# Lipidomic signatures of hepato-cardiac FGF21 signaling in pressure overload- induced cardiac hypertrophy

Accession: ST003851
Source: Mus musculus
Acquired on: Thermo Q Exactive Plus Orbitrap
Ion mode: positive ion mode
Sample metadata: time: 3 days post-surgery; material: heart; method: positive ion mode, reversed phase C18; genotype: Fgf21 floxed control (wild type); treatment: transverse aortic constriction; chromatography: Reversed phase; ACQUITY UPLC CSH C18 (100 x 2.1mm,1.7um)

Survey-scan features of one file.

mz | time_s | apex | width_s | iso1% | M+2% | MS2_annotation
772.5862 | 784 | 1.7e6 | 13 | 44 | 11 |
776.6166 | 787 | 1.6e6 | 9 | 47 | 12 | C43H87NO8P+
565.5665 | 788 | 1.5e6 | 16 | 38 | 7 |
830.6049 | 790 | 2.4e6 | 7 | 51 | 12 | C49H85NO7P+
804.5885 | 792 | 2.8e7 | 7 | 60 | 17 | C47H83NO7P+
799.6683 | 792 | 1.6e7 | 8 | 35 | 8 |
802.6323 | 792 | 4.7e6 | 12 | 53 | 16 | PC 37:1, C45H88NO8P [M+H]+
780.5904 | 792 | 3.1e6 | 7 | 47 | 12 |
652.6717 | 792 | 2.1e6 | 14 | 43 | 9 |
834.5999 | 793 | 1.9e6 | 28 | 49 | - | PC 40:6, C48H84NO8P [M+H]+
748.6223 | 795 | 4.3e6 | 11 | 46 | 11 | PC O-34:0, C42H86NO7P [M+H]+
686.5726 | 796 | 5.6e6 | 7 | - | - | C43H76NO5+
704.5595 | 798 | 2.4e6 | 7 | 40 | - | C39H79NO7P+
774.6378 | 800 | 2.3e6 | 11 | 47 | 12 | PC O-36:1, C44H88NO7P [M+H]+
606.5825 | 800 | 1.7e6 | 5 | - | - |
730.5753 | 802 | 5.2e6 | 9 | 45 | 8 | C41H81NO7P+
780.5907 | 804 | 6.0e6 | 8 | 47 | - |
835.6647 | 804 | 2.3e6 | 16 | 57 | - | C47H93N2NaO6P+
758.2220 | 804 | 2.1e6 | 8 | 62 | - |
890.6623 | 804 | 1.6e6 | 8 | 57 | - | PC 44:6, C52H92NO8P [M+H]+
787.6631 | 806 | 2.3e8 | 7 | 41 | 8 |
813.6797 | 806 | 1.2e8 | 8 | 42 | 13 | SM 42:2;O2, C47H93N2O6P [M+H]+
184.0730 | 806 | 3.1e6 | 9 | - | - | C5H15NO4P+
809.6503 | 808 | 3.5e6 | 9 | 45 | - |
612.5555 | 808 | 1.5e6 | 6 | - | - | DG 34:1, C37H70O5 [M+NH4]+
816.6462 | 809 | 2.6e7 | 8 | 48 | 12 | PC 38:1, C46H90NO8P [M+H]+
662.5722 | 809 | 9.4e6 | 5 | 43 | - | DG 38:4, C41H72O5 [M+NH4]+
790.6318 | 809 | 5.2e6 | 8 | 55 | 14 | PC 36:0, C44H88NO8P [M+H]+
756.5906 | 811 | 4.1e6 | 6 | 43 | 10 | C43H83NO7P+
638.5720 | 811 | 3.8e6 | 6 | 44 | 7 | C39H76NO5+
782.6071 | 811 | 1.5e6 | 6 | 47 | - |
594.5821 | 815 | 1.5e7 | 5 | 43 | - |
576.5714 | 815 | 8.4e6 | 5 | - | - |
774.6012 | 817 | 6.1e6 | 7 | 46 | - | C43H85NO8P+
784.6667 | 819 | 2.7e6 | 6 | - | - | HexCer 40:1;O2, C46H89NO8 [M+H]+
620.5984 | 821 | 1.4e7 | 7 | 45 | - |
602.5877 | 821 | 7.4e6 | 7 | 43 | - | C40H76NO2+
707.7030 | 821 | 2.0e6 | 8 | - | - |
842.6626 | 821 | 1.9e6 | 18 | 50 | 14 | PC 40:2, C48H92NO8P [M+H]+
721.7185 | 821 | 1.8e6 | 8 | - | - |
678.6510 | 821 | 1.6e6 | 9 | - | - |
827.6992 | 824 | 1.6e6 | 6 | 53 | 13 |
801.6789 | 826 | 6.7e7 | 5 | 45 | 12 |
823.6653 | 826 | 3.8e6 | 8 | 47 | 12 |
608.5985 | 833 | 5.0e6 | 4 | 42 | - |
590.5877 | 833 | 2.7e6 | 4 | 42 | - | Cer 39:1;O2, C39H77NO3 [M+H-H2O]+
750.5592 | 837 | 8.7e6 | 57 | 52 | 13 |
647.4590 | 838 | 3.6e7 | 5 | 47 | 11 |
634.6142 | 838 | 7.2e6 | 5 | 44 | 9 |
764.5745 | 838 | 5.4e6 | 57 | 54 | 13 |
616.6032 | 838 | 3.3e6 | 5 | 45 | - |
663.4540 | 840 | 2.3e6 | 59 | - | - |
722.5274 | 840 | 1.5e6 | 38 | 47 | 12 |
837.6809 | 843 | 4.2e6 | 7 | 52 | 13 |
815.6942 | 843 | 6.1e7 | 6 | 42 | 12 |
744.5931 | 843 | 6.0e6 | 4 | 52 | - |
727.5663 | 843 | 3.9e6 | 4 | 51 | 12 |
786.6394 | 843 | 1.7e6 | 4 | 56 | - |
648.6294 | 847 | 9.9e6 | 4 | 47 | - | Cer 42:2;O2, C42H81NO3 [M+H]+
630.6182 | 847 | 5.0e6 | 4 | 45 | - | C42H80NO2+
735.7338 | 847 | 1.6e6 | 4 | 49 | - |
622.6137 | 850 | 3.1e7 | 4 | 45 | 10 | Cer 40:1;O2, C40H79NO3 [M+H]+
604.6032 | 850 | 1.8e7 | 4 | 43 | - | C40H78NO2+
709.7186 | 850 | 5.1e6 | 4 | 51 | - |
723.7339 | 850 | 4.1e6 | 4 | 50 | - |
644.5953 | 850 | 3.8e6 | 4 | 44 | - |
680.6667 | 850 | 3.0e6 | 5 | 43 | - |
681.6868 | 850 | 1.8e6 | 4 | - | - |
812.6979 | 852 | 1.7e6 | 4 | 51 | - | HexCer 42:1;O2, C48H93NO8 [M+H]+
648.6299 | 854 | 9.4e6 | 3 | 47 | 11 |
630.6191 | 854 | 4.9e6 | 3 | 46 | 10 |
670.6118 | 854 | 1.8e6 | 3 | 41 | - |
735.7344 | 854 | 1.4e6 | 3 | 49 | 14 |
824.6558 | 859 | 2.2e6 | 5 | 61 | 18 |
829.7161 | 859 | 1.7e6 | 7 | 52 | 14 |
636.6293 | 865 | 1.4e7 | 5 | 43 | 10 |
618.6186 | 865 | 7.3e6 | 5 | 45 | - | Cer 41:1;O2, C41H81NO3 [M+H-H2O]+
658.6106 | 865 | 3.1e6 | 5 | 47 | - |
723.7338 | 865 | 3.0e6 | 5 | 50 | - |
737.7492 | 865 | 1.8e6 | 5 | 48 | - |
814.6640 | 866 | 1.0e8 | 5 | 56 | 13 |
197.0805 | 866 | 5.6e6 | 5 | - | - |
819.6245 | 866 | 5.5e6 | 5 | 63 | - |
650.6443 | 880 | 2.3e7 | 5 | 46 | 12 | Cer 42:1;O2, C42H83NO3 [M+H]+
632.6344 | 880 | 1.2e7 | 5 | 46 | 9 |
737.7494 | 880 | 4.8e6 | 5 | 53 | - |
751.7647 | 880 | 2.7e6 | 5 | 51 | - |
708.6975 | 880 | 1.8e6 | 5 | 45 | - |
647.5039 | 881 | 1.6e7 | 6 | 47 | 12 |
786.7002 | 881 | 2.1e6 | 6 | 51 | 10 |
699.5955 | 881 | 2.1e6 | 6 | 42 | 8 |
812.6483 | 888 | 6.8e8 | 7 | 54 | 18 |
795.6277 | 888 | 3.4e8 | 7 | 58 | 16 |
197.0804 | 888 | 6.4e7 | 7 | - | - | C10H13O4+
854.7005 | 888 | 3.0e7 | 7 | 67 | 19 |
840.6842 | 888 | 1.5e7 | 7 | 61 | 19 |
467.3145 | 888 | 9.7e6 | 7 | - | - |
399.2519 | 888 | 9.6e6 | 7 | - | - |
645.4871 | 888 | 9.2e6 | 7 | 40 | - |
855.6850 | 888 | 9.0e6 | 7 | - | - |
535.3773 | 888 | 9.0e6 | 7 | - | - |
603.4396 | 888 | 8.1e6 | 7 | - | - |
854.6829 | 888 | 7.8e6 | 8 | - | - |
713.5495 | 888 | 7.6e6 | 7 | - | - |
896.7474 | 888 | 6.3e6 | 7 | 67 | 23 |
882.7321 | 888 | 6.1e6 | 7 | 64 | 24 |
839.6645 | 888 | 5.9e6 | 7 | - | - |
840.6672 | 888 | 5.5e6 | 7 | 39 | - |
853.6802 | 888 | 5.2e6 | 7 | - | - |
817.6078 | 888 | 4.5e6 | 5 | 63 | - |
868.7161 | 888 | 4.4e6 | 7 | 75 | 20 |
1464.9870 | 888 | 3.8e6 | 7 | 96 | - |
597.4875 | 888 | 3.3e6 | 9 | 50 | - |
1447.9606 | 888 | 2.4e6 | 7 | 94 | - |
251.1271 | 888 | 2.1e6 | 7 | - | - |
826.6679 | 888 | 2.1e6 | 5 | 67 | - | PC O-40:3, C48H92NO7P [M+H]+
647.5031 | 890 | 6.5e7 | 10 | 48 | 11 |
1497.9764 | 890 | 1.1e7 | 6 | 63 | 19 |
990.7529 | 890 | 1.9e6 | 9 | - | - | C65H96O6 [M+NH4]+
623.5028 | 896 | 5.6e6 | 6 | 43 | - |
1491.0027 | 896 | 5.6e6 | 6 | 83 | - |
1473.9718 | 896 | 3.2e6 | 10 | 89 | - |
650.5220 | 896 | 1.8e6 | 6 | 18 | - |
1440.9884 | 898 | 4.7e6 | 6 | 83 | 42 |
573.4873 | 898 | 4.3e6 | 6 | 39 | - |
1423.9616 | 898 | 2.8e6 | 6 | 87 | 39 |
864.7065 | 898 | 1.5e6 | 14 | 57 | - | TG 52:8, C55H90O6 [M+NH4]+
599.5026 | 899 | 2.5e8 | 8 | 42 | 9 |
1449.9771 | 899 | 7.5e7 | 8 | 91 | 43 |
966.7524 | 899 | 7.0e6 | 10 | 64 | - | C63H100NO6+
1042.7835 | 899 | 3.8e6 | 6 | 65 | - |
1016.7676 | 899 | 2.8e6 | 6 | 75 | - | C67H98O6 [M+NH4]+
1471.9563 | 899 | 2.3e6 | 10 | 96 | - |
1467.0031 | 901 | 1.3e8 | 8 | 88 | 42 |
617.5117 | 901 | 2.3e6 | 8 | 46 | - |
337.2724 | 901 | 2.2e6 | 10 | 20 | - |
890.7215 | 901 | 2.0e6 | 8 | 60 | 27 |
940.7368 | 902 | 8.5e6 | 6 | 63 | 21 |
916.7370 | 902 | 4.1e6 | 8 | 70 | - |
882.7320 | 904 | 2.6e7 | 8 | 68 | - |
625.5182 | 904 | 1.8e7 | 8 | 44 | - | C41H69O4+
647.5027 | 904 | 1.6e7 | 8 | 46 | - |
1493.0175 | 904 | 1.4e7 | 8 | 82 | - |
942.7525 | 904 | 1.3e7 | 19 | 66 | - | TG 58:11, C61H96O6 [M+NH4]+
1475.9909 | 904 | 1.0e7 | 8 | 91 | - |
984.8004 | 904 | 2.0e6 | 19 | - | - |
197.0804 | 904 | 1.6e6 | 12 | - | - | C10H13O4+
992.7677 | 907 | 3.4e7 | 6 | 74 | - | TG 62:14, C65H98O6 [M+NH4]+
1035.8190 | 907 | 5.0e6 | 9 | - | - |
1062.8463 | 907 | 3.8e6 | 9 | 76 | - |
878.7220 | 907 | 2.3e6 | 9 | - | - |
1018.7844 | 909 | 3.3e6 | 9 | 71 | - |
816.7067 | 911 | 2.4e6 | 11 | 55 | - |
601.5166 | 913 | 7.4e7 | 10 | 38 | 8 |
1469.0186 | 913 | 6.5e7 | 10 | 88 | 42 |
1451.9924 | 913 | 4.2e7 | 8 | 85 | 40 |
994.7837 | 913 | 2.3e7 | 6 | 71 | - |
1036.8318 | 913 | 3.7e6 | 6 | 75 | - |
994.7585 | 913 | 3.1e6 | 11 | 70 | - |
1064.8621 | 913 | 2.7e6 | 6 | 81 | - |
1443.0039 | 913 | 2.6e6 | 8 | 95 | 45 |
1473.9723 | 913 | 2.0e6 | 10 | 79 | - |
575.5027 | 913 | 1.8e6 | 8 | 42 | - |
1425.9771 | 913 | 1.8e6 | 8 | 74 | 43 |
954.7528 | 913 | 1.5e6 | 6 | 65 | - | C62H100NO6+
627.5338 | 915 | 1.5e7 | 8 | 43 | 9 |
1495.0328 | 915 | 9.8e6 | 10 | 70 | 29 |
1478.0062 | 915 | 9.6e6 | 10 | 94 | 43 |
866.7221 | 915 | 4.8e6 | 8 | 54 | - | TG 52:7, C55H92O6 [M+NH4]+
842.7226 | 915 | 4.7e6 | 8 | 64 | 19 | TG 50:5, C53H92O6 [M+NH4]+
623.5024 | 915 | 3.8e6 | 10 | - | - |
968.7447 | 915 | 2.8e6 | 8 | 72 | - |
1044.7994 | 915 | 2.4e6 | 6 | 76 | - |
892.7377 | 917 | 2.4e7 | 8 | 60 | - | TG 54:8, C57H94O6 [M+NH4]+
868.7381 | 917 | 9.1e6 | 8 | 59 | - |
934.7852 | 917 | 4.4e6 | 8 | 66 | - |
976.8309 | 917 | 1.7e6 | 8 | 74 | - |
910.7853 | 917 | 1.7e6 | 8 | 65 | - | C58H104NO6+
985.8018 | 917 | 1.5e6 | 21 | - | - |
918.7531 | 919 | 2.2e7 | 10 | 64 | - |
936.8000 | 919 | 4.6e6 | 8 | - | - |
960.8004 | 919 | 3.4e6 | 13 | 55 | - |
1020.7995 | 919 | 3.2e6 | 12 | 77 | - |
918.7320 | 919 | 2.9e6 | 13 | 68 | - |
978.8457 | 919 | 2.1e6 | 8 | - | - |
1002.8464 | 919 | 1.7e6 | 8 | 68 | - |
944.7673 | 921 | 9.2e7 | 8 | 63 | - | TG 58:10, C61H98O6 [M+NH4]+
986.8153 | 921 | 1.1e7 | 6 | 73 | - |
1014.8460 | 921 | 6.6e6 | 8 | 76 | - |
1028.8620 | 921 | 5.5e6 | 8 | 72 | - |
986.7911 | 921 | 1.8e6 | 8 | 77 | - |
1000.8309 | 921 | 1.6e6 | 8 | 78 | - |
968.7679 | 923 | 8.4e7 | 8 | 65 | 6 |
880.7168 | 923 | 5.5e7 | 6 | 68 | 22 |
994.7836 | 923 | 3.9e7 | 8 | 79 | - | TG 62:13, C65H100O6 [M+NH4]+
863.6908 | 923 | 3.0e7 | 6 | 65 | - |
1010.8155 | 923 | 7.6e6 | 8 | 73 | - |
922.7627 | 923 | 7.0e6 | 8 | 71 | 25 |
1038.8464 | 923 | 4.5e6 | 8 | 74 | - |
1052.8623 | 923 | 3.9e6 | 8 | 68 | - |
950.7953 | 923 | 2.6e6 | 6 | - | - |
1037.8343 | 923 | 2.6e6 | 8 | - | - |
964.8096 | 923 | 2.2e6 | 8 | - | - |
1064.8624 | 923 | 1.8e6 | 8 | 74 | - |
708.5263 | 923 | 1.8e6 | 6 | 71 | - |
614.1327 | 925 | 2.0e6 | 6 | - | - |
601.5185 | 928 | 3.3e7 | 8 | 41 | 8 | C39H70O5 [M+H-H2O]+
1471.0338 | 928 | 1.4e7 | 8 | 85 | 39 |
1454.0073 | 928 | 8.4e6 | 8 | 86 | 43 |
988.8309 | 928 | 8.2e6 | 6 | 70 | - |
906.7538 | 928 | 4.4e6 | 8 | 64 | - | TG 55:8, C58H96O6 [M+NH4]+
792.7071 | 928 | 4.3e6 | 6 | 47 | - | TG 46:2, C49H90O6 [M+NH4]+
1030.8774 | 928 | 3.9e6 | 6 | 71 | - |
1017.8656 | 928 | 3.7e6 | 6 | 39 | - |
1445.0191 | 928 | 2.7e6 | 8 | 84 | 40 |
932.7693 | 928 | 2.6e6 | 8 | 69 | - | TG 57:9, C60H98O6 [M+NH4]+
575.5027 | 928 | 2.2e6 | 8 | 43 | - | C37H67O4+
1427.9923 | 928 | 1.7e6 | 8 | 83 | 41 |
996.7992 | 930 | 2.5e7 | 8 | 75 | - |
818.7230 | 930 | 6.4e6 | 8 | 62 | - |
1012.8303 | 930 | 5.2e6 | 13 | 75 | - |
1480.0229 | 930 | 4.2e6 | 8 | 87 | 43 |
1040.8619 | 930 | 3.3e6 | 8 | 71 | - |
629.5500 | 930 | 3.2e6 | 8 | 42 | - |
1497.0492 | 930 | 2.8e6 | 8 | 68 | 22 |
1054.8781 | 930 | 2.5e6 | 8 | 72 | - |
970.7841 | 932 | 4.6e7 | 6 | 73 | - | TG 60:11, C63H100O6 [M+NH4]+
844.7384 | 932 | 3.0e7 | 8 | 55 | 16 | TG 50:4, C53H94O6 [M+NH4]+
945.7726 | 932 | 2.0e7 | 6 | - | - |
971.7657 | 932 | 5.8e6 | 6 | - | - |
886.7855 | 932 | 4.1e6 | 8 | 58 | 22 |
996.7761 | 932 | 3.9e6 | 6 | 72 | - |
944.7483 | 932 | 3.5e6 | 6 | 88 | - |
920.7491 | 932 | 3.3e6 | 17 | - | - |
914.8148 | 932 | 3.0e6 | 8 | 60 | 23 |
928.8318 | 932 | 2.1e6 | 8 | - | - |
1015.8495 | 932 | 2.0e6 | 8 | - | - |
870.7536 | 934 | 4.5e7 | 8 | 55 | 17 | TG 52:5, C55H96O6 [M+NH4]+
894.7548 | 934 | 3.4e7 | 8 | 59 | - |
868.7390 | 934 | 2.5e7 | 8 | 60 | - | TG 52:6, C55H94O6 [M+NH4]+
938.8159 | 934 | 1.4e7 | 6 | 61 | 27 |
980.8625 | 934 | 6.3e6 | 6 | 71 | - |
912.8005 | 934 | 4.7e6 | 8 | 62 | - |
895.7382 | 934 | 4.4e6 | 8 | - | - |
910.7844 | 934 | 3.3e6 | 8 | 67 | - |
952.8310 | 934 | 3.2e6 | 6 | 69 | - |
938.7925 | 934 | 2.6e6 | 8 | - | - |
937.8033 | 934 | 2.6e6 | 8 | - | - |
954.8473 | 934 | 2.2e6 | 12 | 61 | - |
896.7650 | 936 | 1.4e8 | 6 | 58 | 18 |
946.7635 | 936 | 1.4e7 | 13 | 78 | - |
921.7513 | 936 | 1.3e7 | 10 | - | - |
966.8464 | 936 | 9.1e6 | 8 | 65 | - |
946.7774 | 938 | 2.6e8 | 8 | 36 | - |
920.7684 | 938 | 2.2e8 | 6 | 63 | - |
1016.8621 | 938 | 1.4e7 | 8 | 73 | - |
988.8314 | 938 | 1.4e7 | 8 | 71 | 15 |
962.8152 | 938 | 1.3e7 | 6 | 69 | - |
990.8463 | 938 | 1.3e7 | 14 | 69 | - |
1030.8780 | 938 | 8.5e6 | 8 | 72 | - |
1004.8624 | 938 | 6.7e6 | 8 | 76 | - |
925.7247 | 938 | 2.5e6 | 6 | 64 | - |
951.7393 | 938 | 2.4e6 | 8 | 74 | - |
1002.8473 | 938 | 2.3e6 | 8 | 76 | 41 |
988.8070 | 938 | 2.3e6 | 8 | 77 | - |
961.7959 | 938 | 1.7e6 | 8 | 94 | 58 |
972.7992 | 940 | 2.0e7 | 10 | 73 | - | TG 60:10, C63H102O6 [M+NH4]+
858.7544 | 940 | 3.6e6 | 10 | 62 | - | TG 51:4, C54H96O6 [M+NH4]+
1014.8471 | 940 | 2.9e6 | 8 | 72 | 59 |
577.5184 | 940 | 2.7e6 | 10 | 39 | - |
972.7754 | 940 | 2.7e6 | 10 | 81 | - |
1447.0344 | 940 | 1.8e6 | 10 | 92 | 43 |
1042.8782 | 940 | 1.5e6 | 10 | 77 | - |
832.7387 | 940 | 1.5e6 | 8 | 55 | - | TG 49:3, C52H94O6 [M+NH4]+
884.7700 | 942 | 5.7e6 | 8 | 60 | - |
1022.8154 | 942 | 4.1e6 | 6 | 70 | - | C67H108NO6+
922.7829 | 944 | 1.7e8 | 8 | 63 | 21 | TG 56:7, C59H100O6 [M+NH4]+
950.8065 | 944 | 2.4e7 | 8 | 22 | - |
964.8310 | 944 | 1.3e7 | 8 | 69 | - |
992.8615 | 944 | 1.1e7 | 8 | 70 | 23 |
908.7698 | 944 | 8.7e6 | 8 | 63 | - |
1018.8772 | 944 | 8.6e6 | 8 | 72 | 25 |
950.7824 | 944 | 7.0e6 | 10 | 20 | - |
1006.8778 | 944 | 6.9e6 | 8 | 76 | - |
1032.8927 | 944 | 5.6e6 | 8 | 68 | 27 |
882.7546 | 944 | 3.7e6 | 12 | 56 | - | TG 53:6, C56H96O6 [M+NH4]+
978.8466 | 944 | 2.7e6 | 8 | 66 | - |
977.8334 | 944 | 2.0e6 | 10 | - | - |
964.8067 | 944 | 1.8e6 | 8 | - | - |
998.8146 | 946 | 8.9e6 | 16 | 71 | - | TG 62:11, C65H104O6 [M+NH4]+
934.7844 | 946 | 5.8e6 | 8 | 64 | - | TG 57:8, C60H100O6 [M+NH4]+
794.7229 | 946 | 4.3e6 | 8 | 49 | 12 |
960.8000 | 946 | 1.9e6 | 8 | 70 | - |
998.7888 | 946 | 1.5e6 | 14 | 80 | - |
846.7529 | 948 | 9.2e7 | 8 | 53 | 14 | TG 50:3, C53H96O6 [M+NH4]+
820.7386 | 948 | 2.8e7 | 8 | 54 | 14 | TG 48:2, C51H94O6 [M+NH4]+
888.8009 | 948 | 1.0e7 | 8 | - | - |
930.8470 | 948 | 5.2e6 | 10 | - | - |
862.7853 | 948 | 3.3e6 | 6 | - | - |
1024.8306 | 948 | 3.0e6 | 12 | 81 | - |
872.7501 | 948 | 2.6e6 | 14 | - | - |
890.8155 | 948 | 2.5e6 | 10 | 55 | - |
872.7687 | 950 | 3.6e8 | 6 | 58 | 18 |
942.8462 | 950 | 2.0e7 | 8 | 67 | 22 |
914.8151 | 950 | 1.9e7 | 8 | 64 | - |
982.8779 | 950 | 1.4e7 | 6 | 65 | 23 |
956.8624 | 950 | 1.0e7 | 8 | 64 | 22 |
903.7394 | 950 | 4.9e6 | 6 | 70 | 22 |
940.8087 | 950 | 4.4e6 | 8 | 73 | - |
954.8466 | 950 | 3.7e6 | 6 | 59 | 37 |
877.7249 | 950 | 3.2e6 | 6 | - | - |
928.8292 | 950 | 3.0e6 | 10 | 54 | 26 |
943.8243 | 950 | 2.4e6 | 6 | - | - |
902.7972 | 950 | 2.3e6 | 6 | 22 | - |
926.7945 | 950 | 1.8e6 | 6 | - | - |
898.7783 | 952 | 4.9e8 | 6 | 46 | 11 |
968.8621 | 952 | 2.7e7 | 6 | 67 | 23 |
940.8313 | 952 | 2.0e7 | 6 | 71 | - |
922.7641 | 952 | 1.8e7 | 10 | 77 | - |
948.7762 | 952 | 1.4e7 | 12 | - | - |
968.8370 | 952 | 5.2e6 | 6 | 62 | 41 |
896.7511 | 952 | 4.8e6 | 18 | 80 | - |
922.7812 | 954 | 3.4e8 | 6 | 57 | - |
948.7977 | 954 | 1.4e8 | 8 | 74 | - |
896.7704 | 954 | 1.1e8 | 6 | 65 | - |
974.8147 | 954 | 2.7e7 | 10 | 70 | - |
949.7794 | 954 | 2.2e7 | 8 | - | - |
992.8618 | 954 | 1.9e7 | 8 | 73 | - |
964.8312 | 954 | 1.5e7 | 8 | 68 | - | C62H110NO6+
1018.8780 | 954 | 9.7e6 | 8 | 72 | - |
1006.8777 | 954 | 9.2e6 | 8 | 78 | - |
990.8471 | 954 | 7.5e6 | 8 | 69 | 43 |
1032.8937 | 954 | 4.9e6 | 8 | 72 | - |
974.7901 | 954 | 4.3e6 | 8 | 63 | - |
980.8620 | 954 | 3.3e6 | 14 | 70 | - |
577.5183 | 954 | 3.2e6 | 8 | 39 | - |
927.7398 | 954 | 2.7e6 | 6 | 59 | - |
963.8126 | 954 | 2.4e6 | 8 | 88 | 57 |
953.7552 | 954 | 2.3e6 | 8 | 65 | - |
834.7546 | 956 | 3.6e6 | 8 | 52 | - | TG 49:2, C52H96O6 [M+NH4]+
1016.8630 | 956 | 2.4e6 | 8 | 71 | 52 |
1044.8936 | 956 | 1.5e6 | 10 | 81 | - |
886.7858 | 958 | 1.5e7 | 8 | 61 | 18 |
860.7702 | 958 | 1.3e7 | 8 | 58 | - | TG 51:3, C54H98O6 [M+NH4]+
1000.8288 | 958 | 4.1e6 | 22 | 71 | - | TG 62:10, C65H106O6 [M+NH4]+
902.8172 | 958 | 1.8e6 | 16 | - | - | C57H108NO6+
924.7972 | 961 | 2.2e8 | 8 | 56 | - | TG 56:6, C59H102O6 [M+NH4]+
950.8133 | 961 | 8.6e7 | 8 | 71 | 27 |
966.8465 | 961 | 1.5e7 | 12 | 69 | - |
994.8760 | 961 | 1.2e7 | 12 | 67 | - |
951.7980 | 961 | 9.6e6 | 8 | 41 | - |
1008.8936 | 961 | 8.3e6 | 8 | 65 | 27 | C65H118NO6+
912.8013 | 961 | 6.9e6 | 8 | 64 | - |
1020.8920 | 961 | 6.1e6 | 10 | 79 | 27 |
1034.9079 | 961 | 4.0e6 | 10 | 81 | 30 |
929.7557 | 961 | 3.2e6 | 8 | 67 | - |
955.7705 | 961 | 2.5e6 | 8 | 55 | - |
966.8221 | 961 | 2.2e6 | 8 | 58 | - |
994.8509 | 961 | 1.8e6 | 6 | 70 | - |
1026.8469 | 961 | 1.8e6 | 14 | 75 | - | C67H112NO6+
979.8498 | 961 | 1.6e6 | 14 | - | - |
936.8004 | 963 | 1.0e7 | 6 | 67 | - | TG 57:7, C60H102O6 [M+NH4]+
910.7855 | 963 | 6.4e6 | 6 | 59 | 7 |
906.7905 | 963 | 6.0e6 | 12 | 65 | - |
962.8154 | 963 | 2.9e6 | 8 | - | - | TG 59:8, C62H104O6 [M+NH4]+
932.8057 | 963 | 2.0e6 | 8 | 63 | - |
936.7771 | 963 | 1.7e6 | 6 | 59 | - |
822.7546 | 965 | 3.7e7 | 8 | 54 | 16 | TG 48:1, C51H96O6 [M+NH4]+
890.8168 | 965 | 7.7e6 | 12 | 60 | - |
796.7389 | 965 | 6.0e6 | 8 | 56 | - | TG 46:0, C49H94O6 [M+NH4]+
932.8627 | 965 | 4.1e6 | 6 | 58 | 22 |
864.8015 | 965 | 3.5e6 | 8 | - | - |
900.7927 | 967 | 7.1e8 | 6 | 38 | 13 |
874.7828 | 967 | 6.4e8 | 8 | 57 | 17 |
848.7695 | 967 | 1.3e8 | 8 | 55 | 16 | TG 50:2, C53H98O6 [M+NH4]+
970.8775 | 967 | 3.5e7 | 6 | 65 | 23 |
944.8612 | 967 | 3.2e7 | 8 | 61 | 19 |
916.8306 | 967 | 2.5e7 | 8 | 64 | - |
942.8468 | 967 | 2.2e7 | 8 | 69 | 27 |
984.8933 | 967 | 1.4e7 | 6 | 71 | 23 |
958.8780 | 967 | 1.3e7 | 8 | 62 | 21 |
601.5183 | 967 | 7.1e6 | 8 | 42 | - |
970.8526 | 967 | 6.8e6 | 6 | - | - |
942.8240 | 967 | 4.8e6 | 8 | 68 | - |
915.8109 | 967 | 4.5e6 | 8 | 71 | - |
956.8623 | 967 | 4.4e6 | 8 | 66 | 42 | C61H114NO6+
905.7554 | 967 | 3.9e6 | 12 | 68 | 20 |
575.5024 | 967 | 3.6e6 | 8 | - | - | C37H67O4+
930.8467 | 967 | 3.4e6 | 8 | 85 | - | C59H112NO6+
972.8578 | 967 | 3.0e6 | 6 | 59 | - |
879.7401 | 967 | 2.9e6 | 8 | - | - |
984.8675 | 967 | 2.6e6 | 6 | 53 | - |
603.5343 | 967 | 2.1e6 | 8 | 38 | - |
998.8727 | 967 | 1.7e6 | 6 | 61 | - |
926.8136 | 968 | 1.0e8 | 10 | 67 | - |
996.8929 | 968 | 6.7e6 | 10 | 73 | - |
929.8293 | 968 | 4.9e6 | 8 | - | - |
938.8144 | 968 | 3.9e6 | 12 | 64 | - |
931.7712 | 968 | 1.8e6 | 12 | 66 | - |
950.8151 | 970 | 7.4e7 | 8 | 67 | - |
